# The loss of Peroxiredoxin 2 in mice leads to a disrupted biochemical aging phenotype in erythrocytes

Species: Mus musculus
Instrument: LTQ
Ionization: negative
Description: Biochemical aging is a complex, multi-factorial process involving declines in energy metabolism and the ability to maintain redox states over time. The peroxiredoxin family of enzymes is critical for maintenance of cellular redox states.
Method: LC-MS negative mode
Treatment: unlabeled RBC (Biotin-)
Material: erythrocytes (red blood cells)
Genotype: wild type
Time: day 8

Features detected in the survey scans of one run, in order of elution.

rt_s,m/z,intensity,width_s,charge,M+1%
321,788.7,4.1e3,4,-,-
321,556.2,1.1e4,3,-,-
321,811.5,1.0e4,2,-,-
321,391.1,9.0e3,3,-,-
321,668.2,6.2e3,3,1,35
321,600.1,5.9e3,3,-,-
321,636.2,5.6e3,2,-,-
321,287.6,5.4e3,2,-,-
321,583.9,2.5e3,3,-,-
321,605.0,1.5e3,3,-,-
322,653.4,1.2e4,2,-,-
322,622.7,1.2e4,6,-,-
322,217.2,9.5e3,2,-,-
322,356.3,7.2e3,7,-,-
322,793.7,7.1e3,3,-,-
322,234.3,4.8e3,3,-,-
322,763.8,3.2e3,4,-,-
322,751.5,2.3e3,4,-,-
322,517.7,1.2e4,2,-,-
322,370.5,1.1e4,2,-,-
322,380.4,8.1e3,6,-,-
322,491.3,7.4e3,2,-,-
322,220.5,5.1e3,3,-,-
322,218.2,4.1e3,4,-,-
322,521.4,4.1e3,5,-,-
322,610.4,3.5e3,3,-,-
322,265.3,1.3e4,2,-,-
322,656.6,1.1e4,2,1,41
322,649.0,1.1e4,3,-,-
322,194.4,5.8e3,1,-,-
322,492.5,5.3e3,6,-,-
322,567.5,4.1e3,4,-,-
322,604.2,3.4e3,2,-,-
323,416.3,1.5e4,2,-,-
323,425.2,1.4e4,4,-,-
323,554.6,8.2e3,7,-,-
323,438.4,8.2e3,3,-,-
323,488.2,5.1e3,6,-,-
323,460.3,4.9e3,2,-,-
323,705.6,4.0e3,3,-,-
323,528.3,1.6e4,3,1,30
323,425.4,1.5e4,5,-,-
323,383.3,1.1e4,5,-,-
323,396.8,9.7e3,3,-,-
323,506.0,6.4e3,5,-,-
323,643.5,5.1e3,3,-,-
323,238.3,4.0e3,2,-,-
323,669.5,3.9e3,2,-,-
323,721.5,3.6e3,2,-,-
324,385.7,1.0e4,4,-,-
324,376.2,6.3e3,4,-,-
324,390.2,5.4e3,11,-,-
324,174.1,5.4e3,6,-,-
324,522.9,5.3e3,4,-,-
324,633.4,5.0e3,3,-,-
324,487.3,4.3e3,6,-,-
324,555.4,1.5e4,2,-,-
324,393.9,7.7e3,2,-,-
324,308.3,5.1e3,14,-,-
324,204.2,5.0e3,5,-,-
324,663.7,5.0e3,6,-,-
324,552.4,4.8e3,2,-,-
324,593.6,4.6e3,2,-,-
324,666.6,4.5e3,3,-,-
324,140.3,4.3e3,7,-,-
324,201.2,1.2e4,7,-,-
324,125.1,1.0e4,6,-,-
324,667.3,1.0e4,2,-,-
324,261.2,1.0e4,6,-,-
324,387.4,8.9e3,3,-,-
324,463.3,6.6e3,6,-,-
324,684.7,6.1e3,3,-,-
324,635.5,6.0e3,3,-,-
324,611.5,5.1e3,5,-,-
324,465.2,3.4e3,2,-,-
324,802.2,3.3e3,3,-,-
324,196.2,3.0e3,4,-,-
325,653.3,1.1e4,2,-,-
325,415.2,1.0e4,4,-,-
325,527.3,9.7e3,4,-,-
325,654.8,6.9e3,4,-,-
325,591.2,6.4e3,3,-,-
325,260.2,6.0e3,4,-,-
325,220.3,5.0e3,9,-,-
325,838.6,5.0e3,5,-,-
325,551.2,4.7e3,4,-,-
325,763.5,4.4e3,3,-,-
325,156.2,3.7e3,3,-,-
325,381.5,1.5e4,6,-,-
325,513.3,1.5e4,3,1,31
325,389.3,1.2e4,4,-,-
325,335.4,1.1e4,4,-,-
325,794.9,1.0e4,2,-,-
325,235.3,9.9e3,2,-,-
325,773.4,9.1e3,2,-,-
325,233.2,8.3e3,6,-,-
325,358.6,6.9e3,6,-,-
325,699.5,4.4e3,4,-,-
325,748.9,3.5e3,4,-,-
325,402.1,1.3e4,6,-,-
325,818.2,1.2e4,6,-,-
325,599.3,1.1e4,2,-,-
325,197.3,1.1e4,3,-,-
325,630.7,1.1e4,3,-,-
325,388.9,9.7e3,6,-,-
325,670.5,9.3e3,4,-,-
325,244.3,8.2e3,2,-,-
325,637.9,6.7e3,3,-,-
325,203.0,6.3e3,1,-,-
325,452.4,5.8e3,4,-,-
325,644.6,5.8e3,6,-,-
325,613.1,5.6e3,5,-,-
325,778.4,4.8e3,1,-,-
325,469.9,4.7e3,2,-,-
325,542.7,4.5e3,2,-,-
325,525.3,4.2e3,4,-,-
325,580.2,3.4e3,3,-,-
325,688.7,3.3e3,3,-,-
326,519.6,1.3e4,4,-,-
326,431.3,1.2e4,4,-,-
326,558.4,1.1e4,4,-,-
326,624.7,9.7e3,3,-,-
326,169.2,9.6e3,12,-,-
326,451.4,8.7e3,5,-,-
326,499.4,7.7e3,3,-,-
326,497.2,7.7e3,4,-,-
326,706.6,7.6e3,6,-,-
326,506.6,7.5e3,3,-,-
326,690.4,7.5e3,3,-,-
326,595.4,7.4e3,7,1,60
326,885.6,7.0e3,3,-,-
326,720.6,5.6e3,10,-,-
326,722.6,5.5e3,4,-,-
326,605.1,4.9e3,3,-,-
326,732.8,4.4e3,5,-,-
326,798.3,3.7e3,3,-,-
326,786.0,3.2e3,2,-,-
326,570.3,1.4e4,3,-,-
326,441.3,1.3e4,6,-,-
326,338.3,1.2e4,2,-,-
326,819.3,1.2e4,3,-,-
326,386.8,1.0e4,9,-,-
326,360.4,9.9e3,3,-,-
326,391.2,9.0e3,2,-,-
326,837.3,8.5e3,1,-,-
326,493.0,7.4e3,2,-,-
326,432.6,6.6e3,7,-,-
326,775.6,6.4e3,7,-,-
326,224.2,5.2e3,18,-,-
326,553.3,5.2e3,4,-,-
326,901.6,4.8e3,3,-,-
326,824.7,4.4e3,4,-,-
326,612.4,4.1e3,3,-,-
326,739.9,4.0e3,3,-,-
326,436.3,3.9e3,4,-,-
326,503.4,3.5e3,3,-,-
327,409.5,1.5e4,6,-,-
327,496.3,1.3e4,3,-,-
327,872.7,1.3e4,2,-,-
327,592.3,1.2e4,2,-,-
327,593.4,8.4e3,2,-,-
327,342.6,7.9e3,4,-,-
327,651.2,6.2e3,3,-,-
327,686.5,4.3e3,4,-,-
327,571.4,8.6e3,2,-,-
327,791.6,8.0e3,5,-,-
327,477.2,7.4e3,4,-,-
327,845.5,7.2e3,7,-,-
327,860.4,6.7e3,5,-,-
327,460.7,6.4e3,4,-,-
327,594.3,5.4e3,2,-,-
327,796.4,5.0e3,2,-,-
327,710.2,4.5e3,4,-,-
327,533.3,1.5e4,3,-,-
327,443.4,1.2e4,3,-,-
327,398.6,1.1e4,2,-,-
327,212.2,1.1e4,4,-,-
327,664.4,9.3e3,2,-,-
327,230.2,8.8e3,4,-,-
327,195.3,7.9e3,6,-,-
327,370.8,7.8e3,6,-,-
327,379.3,6.8e3,5,-,-
327,738.3,6.3e3,6,-,-
327,585.7,6.1e3,4,-,-
327,462.4,5.5e3,4,-,-
327,262.3,4.7e3,11,-,-
327,747.9,3.7e3,3,-,-
328,858.2,1.1e4,1,-,-
328,414.1,1.0e4,3,-,-
328,378.4,1.0e4,3,-,-
328,774.6,9.7e3,9,-,-
328,399.5,8.5e3,3,-,-
328,465.5,8.4e3,4,-,-
328,578.2,8.0e3,3,-,-
328,423.5,7.4e3,4,-,-
328,460.5,6.9e3,4,-,-
328,464.5,6.6e3,4,-,-
328,388.2,6.6e3,7,-,-
328,618.4,5.5e3,10,-,-
328,608.9,5.2e3,3,-,-
